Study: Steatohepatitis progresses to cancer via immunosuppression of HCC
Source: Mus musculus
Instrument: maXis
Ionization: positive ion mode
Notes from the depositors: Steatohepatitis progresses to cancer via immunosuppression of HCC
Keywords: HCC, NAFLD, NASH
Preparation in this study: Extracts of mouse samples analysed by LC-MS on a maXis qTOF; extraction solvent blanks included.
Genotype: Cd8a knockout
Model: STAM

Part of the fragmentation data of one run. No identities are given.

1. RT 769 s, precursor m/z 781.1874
strong (>30%): 781.189
medium (5-30%): 184.074 446.121 777.572 779.576
weak (<5%): 223.066 225.041 226.033 286.014 355.081 356.070 359.033 372.099 443.353 447.126 484.341 693.986 778.595

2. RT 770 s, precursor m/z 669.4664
strong (>30%): 669.468
medium (5-30%): 525.479
weak (<5%): 115.109 173.149 301.226 361.315 389.243 418.366 524.466 593.513 621.489 655.576 658.462 666.516 666.996 667.391 667.492 667.560

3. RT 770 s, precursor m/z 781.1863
strong (>30%): 781.188
medium (5-30%): 101.073 184.073 225.045 359.026 779.562
weak (<5%): 163.119 224.068 299.061 356.072 373.096 416.917 448.101 448.147 631.329 738.513 741.225 746.272

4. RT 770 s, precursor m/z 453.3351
strong (>30%): 187.036 453.332
medium (5-30%): 205.053 336.243
weak (<5%): 137.062 147.042 203.178 219.099 227.068 257.156 258.218 271.913 369.361 435.181 448.824 451.358

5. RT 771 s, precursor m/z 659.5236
strong (>30%): 657.507 659.521
medium (5-30%): 81.032 115.113 523.474
weak (<5%): 101.070 173.155 185.137 214.158 517.380 656.519

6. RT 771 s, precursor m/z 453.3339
strong (>30%): 187.038 453.334
medium (5-30%): 188.042 205.048 243.228
weak (<5%): 159.076 183.047 194.006 215.182 265.106 356.272 395.385 396.402 414.279 435.310 450.379 451.353

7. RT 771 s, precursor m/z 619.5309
strong (>30%): 617.504 619.530
medium (5-30%): 93.068 123.118 124.012 133.101 137.134 197.154 257.051 309.253 331.232 348.297 419.330 527.485 602.522 616.454 616.523 617.417

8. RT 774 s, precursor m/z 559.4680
strong (>30%): 559.469
medium (5-30%): 541.440 556.435 557.455 557.535
weak (<5%): 81.068 102.131 125.100 147.117 235.244 289.306 420.357 459.382 525.463 543.484 545.482 556.506 557.605

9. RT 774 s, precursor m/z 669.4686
strong (>30%): 669.466
medium (5-30%): 525.481 667.440 667.544
weak (<5%): 86.096 105.077 243.175 248.162 405.253 479.401 485.349 509.399 524.468 658.986 662.563 666.588 666.970 667.496

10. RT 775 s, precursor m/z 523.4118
strong (>30%): 520.481 523.416
medium (5-30%): 81.070 101.072 109.100 205.169 233.223 240.241 242.164 243.172 261.191 303.210 388.337 432.383 467.345 506.521 520.384 521.399

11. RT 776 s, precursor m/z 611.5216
strong (>30%): 501.465 519.481 575.501 593.518 594.514 608.466 608.535 609.486
medium (5-30%): 137.136 161.134 225.051 235.167 261.225 502.477 519.427 520.476 576.502 609.589

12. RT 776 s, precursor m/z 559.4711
strong (>30%): 559.466
medium (5-30%): 517.464 538.524 539.516 541.469 543.468 544.469 556.530 557.462 557.529
weak (<5%): 97.103 163.146 264.270 265.255 520.499 526.475 556.441 557.613
